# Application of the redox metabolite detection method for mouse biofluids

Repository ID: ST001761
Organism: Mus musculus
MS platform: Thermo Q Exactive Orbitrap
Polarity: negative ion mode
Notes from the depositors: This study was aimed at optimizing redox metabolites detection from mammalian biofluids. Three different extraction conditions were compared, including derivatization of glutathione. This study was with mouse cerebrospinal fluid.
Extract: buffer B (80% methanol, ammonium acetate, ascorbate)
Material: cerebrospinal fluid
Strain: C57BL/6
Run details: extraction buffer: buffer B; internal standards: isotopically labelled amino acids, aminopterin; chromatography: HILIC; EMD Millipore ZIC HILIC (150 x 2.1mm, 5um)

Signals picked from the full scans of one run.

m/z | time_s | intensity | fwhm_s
219.015 | 606 | 2.0e4 | 15
100.004 | 606 | 1.6e4 | 20
169.087 | 608 | 3.7e4 | 20
128.997 | 608 | 2.7e4 | 29
163.113 | 608 | 2.2e4 | 33
94.984 | 608 | 1.8e4 | 9
220.014 | 608 | 1.6e4 | 11
274.104 | 610 | 6.8e4 | 13
227.071 | 610 | 4.4e4 | 12
326.188 | 610 | 4.1e4 | 10
111.045 | 610 | 2.7e4 | 65
74.025 | 610 | 2.3e4 | 21
156.955 | 610 | 1.8e4 | 44
265.164 | 610 | 1.8e4 | 18
134.961 | 610 | 1.7e4 | 46
347.960 | 610 | 1.6e4 | 7
90.028 | 610 | 1.6e4 | 18
362.855 | 610 | 1.6e4 | 35
232.010 | 610 | 1.5e4 | 14
331.995 | 610 | 1.5e4 | 20
231.051 | 612 | 6.9e4 | 12
328.879 | 612 | 6.3e4 | 51
145.014 | 612 | 5.6e4 | 24
306.985 | 612 | 3.8e4 | 3
134.047 | 612 | 3.0e4 | 13
226.031 | 612 | 2.5e4 | 8
166.023 | 612 | 2.4e4 | 81
187.061 | 612 | 2.4e4 | 87
266.151 | 612 | 2.3e4 | 13
344.853 | 612 | 2.0e4 | 18
346.878 | 612 | 1.9e4 | 21
157.051 | 612 | 1.9e4 | 32
123.009 | 612 | 1.8e4 | 22
148.033 | 612 | 1.7e4 | 11
137.987 | 612 | 1.7e4 | 31
108.045 | 612 | 1.6e4 | 49
238.949 | 612 | 1.6e4 | 11
247.911 | 612 | 1.5e4 | 14
256.890 | 613 | 2.7e4 | 34
258.921 | 614 | 7.7e4 | 94
174.955 | 614 | 5.2e4 | 87
194.940 | 614 | 4.3e4 | 44
199.098 | 614 | 3.0e4 | 118
105.936 | 614 | 2.0e4 | 37
105.056 | 614 | 1.9e4 | 20
288.887 | 614 | 1.7e4 | 25
280.904 | 617 | 3.4e4 | 55
352.895 | 617 | 1.7e4 | 35
153.092 | 617 | 1.7e4 | 18
180.958 | 619 | 8.3e4 | 86
220.936 | 619 | 4.5e4 | 7
241.035 | 619 | 3.9e4 | 4
294.135 | 619 | 2.1e4 | 27
234.921 | 619 | 1.7e4 | 10
196.011 | 619 | 1.6e4 | 11
188.020 | 619 | 1.6e4 | 18
168.949 | 619 | 1.5e4 | 9
134.973 | 621 | 3.4e4 | 87
123.045 | 621 | 2.1e4 | 22
144.030 | 621 | 1.9e4 | 35
327.181 | 621 | 1.8e4 | 5
314.886 | 621 | 1.7e4 | 43
188.955 | 621 | 1.7e4 | 18
138.942 | 623 | 2.7e4 | 54
238.889 | 623 | 2.5e4 | 27
150.938 | 623 | 1.7e4 | 18
130.051 | 623 | 1.6e4 | 9
221.118 | 623 | 1.5e4 | 11
269.013 | 625 | 4.5e4 | 14
310.902 | 625 | 3.3e4 | 11
86.000 | 625 | 2.5e4 | 24
242.031 | 625 | 1.8e4 | 11
280.207 | 625 | 1.6e4 | 18
166.015 | 625 | 1.6e4 | 36
364.991 | 625 | 1.5e4 | 7
166.066 | 625 | 1.5e4 | 9
257.982 | 628 | 5.7e4 | 8
320.916 | 628 | 3.9e4 | 19
326.933 | 628 | 3.8e4 | 20
306.985 | 628 | 3.1e4 | 5
275.125 | 628 | 2.2e4 | 10
172.917 | 628 | 2.0e4 | 18
86.025 | 630 | 6.2e4 | 20
114.020 | 630 | 6.1e4 | 44
238.979 | 630 | 5.4e4 | 13
304.951 | 630 | 5.3e4 | 19
134.047 | 630 | 3.3e4 | 7
127.003 | 630 | 3.1e4 | 47
232.962 | 630 | 2.2e4 | 13
158.010 | 630 | 2.2e4 | 13
296.883 | 630 | 1.8e4 | 24
167.038 | 630 | 1.7e4 | 9
420.962 | 631 | 2.6e4 | 11
304.068 | 632 | 4.6e4 | 13
112.004 | 632 | 4.4e4 | 18
174.004 | 632 | 4.0e4 | 18
145.012 | 632 | 3.7e4 | 20
206.031 | 632 | 3.3e4 | 18
96.985 | 632 | 3.1e4 | 168
220.147 | 632 | 3.1e4 | 20
102.020 | 632 | 3.0e4 | 18
208.935 | 632 | 3.0e4 | 15
103.004 | 632 | 2.8e4 | 44
155.947 | 632 | 2.8e4 | 56
185.020 | 632 | 2.7e4 | 20
193.035 | 632 | 2.3e4 | 20
196.011 | 632 | 2.2e4 | 9
366.925 | 632 | 2.2e4 | 15
360.908 | 632 | 2.1e4 | 22
137.941 | 632 | 1.8e4 | 9
432.897 | 632 | 1.8e4 | 15
449.988 | 633 | 1.6e4 | 9
254.944 | 634 | 3.8e4 | 19
130.015 | 634 | 3.6e4 | 15
260.960 | 634 | 3.5e4 | 14
336.899 | 634 | 3.0e4 | 25
398.980 | 634 | 3.0e4 | 13
313.931 | 634 | 2.9e4 | 30
123.056 | 634 | 2.1e4 | 72
376.998 | 634 | 1.7e4 | 15
372.057 | 634 | 1.7e4 | 10
90.028 | 634 | 1.6e4 | 18
228.013 | 635 | 2.3e4 | 15
292.891 | 636 | 2.9e4 | 19
128.997 | 636 | 2.0e4 | 46
195.987 | 636 | 1.9e4 | 13
233.924 | 636 | 1.8e4 | 34
141.056 | 636 | 1.8e4 | 35
97.030 | 636 | 1.7e4 | 26
140.012 | 636 | 1.7e4 | 9
254.919 | 636 | 1.5e4 | 26
242.221 | 638 | 2.5e4 | 17
244.046 | 638 | 2.2e4 | 21
112.999 | 638 | 2.1e4 | 84
272.041 | 638 | 1.6e4 | 18
227.129 | 638 | 1.6e4 | 42
163.077 | 638 | 1.6e4 | 31
168.976 | 641 | 8.3e4 | 15
177.004 | 641 | 3.4e4 | 33
239.202 | 641 | 2.4e4 | 10
157.051 | 641 | 2.4e4 | 64
158.976 | 641 | 1.8e4 | 15
333.059 | 642 | 2.4e4 | 10
201.113 | 643 | 2.2e4 | 11
390.919 | 643 | 1.9e4 | 11
134.047 | 645 | 3.4e4 | 11
450.972 | 645 | 2.8e4 | 16
105.056 | 645 | 2.2e4 | 39
266.151 | 645 | 2.2e4 | 8
318.047 | 645 | 1.8e4 | 13
94.030 | 645 | 1.8e4 | 39
407.902 | 645 | 1.5e4 | 7
187.025 | 647 | 6.0e4 | 44
72.993 | 647 | 3.3e4 | 26
244.970 | 647 | 2.4e4 | 8
308.969 | 647 | 2.0e4 | 23
213.143 | 647 | 2.0e4 | 44
125.097 | 647 | 2.0e4 | 77
280.236 | 647 | 1.8e4 | 8
428.991 | 648 | 3.0e4 | 16
250.979 | 649 | 4.6e4 | 21
502.966 | 649 | 3.3e4 | 13
407.008 | 649 | 3.1e4 | 15
201.002 | 649 | 2.9e4 | 18
201.038 | 649 | 2.5e4 | 18
306.945 | 649 | 2.2e4 | 12
200.986 | 649 | 1.6e4 | 13
350.926 | 651 | 4.0e4 | 29
474.964 | 652 | 5.5e4 | 13
239.004 | 652 | 5.3e4 | 21
422.027 | 652 | 3.5e4 | 7
374.037 | 652 | 2.8e4 | 8
393.012 | 652 | 2.5e4 | 6
125.024 | 652 | 2.5e4 | 26
172.986 | 652 | 2.3e4 | 15
351.038 | 652 | 1.9e4 | 9
238.007 | 652 | 1.7e4 | 15
445.005 | 652 | 1.6e4 | 4
262.972 | 653 | 4.9e4 | 11
452.983 | 653 | 3.6e4 | 10
326.961 | 653 | 2.0e4 | 17
290.971 | 654 | 8.2e4 | 37
388.966 | 654 | 5.8e4 | 11
268.977 | 654 | 4.1e4 | 28
244.962 | 654 | 3.9e4 | 15
169.087 | 654 | 3.9e4 | 55
88.988 | 654 | 3.7e4 | 20
187.098 | 654 | 3.7e4 | 377
183.103 | 654 | 3.2e4 | 33
309.992 | 654 | 3.0e4 | 8
155.071 | 654 | 2.6e4 | 59
458.988 | 654 | 2.4e4 | 15
167.038 | 654 | 2.1e4 | 22
518.930 | 654 | 1.9e4 | 11
166.044 | 654 | 1.9e4 | 22
496.947 | 654 | 1.9e4 | 14
118.015 | 654 | 1.7e4 | 15
266.952 | 654 | 1.6e4 | 13
222.963 | 654 | 1.5e4 | 28
481.986 | 655 | 1.7e4 | 14
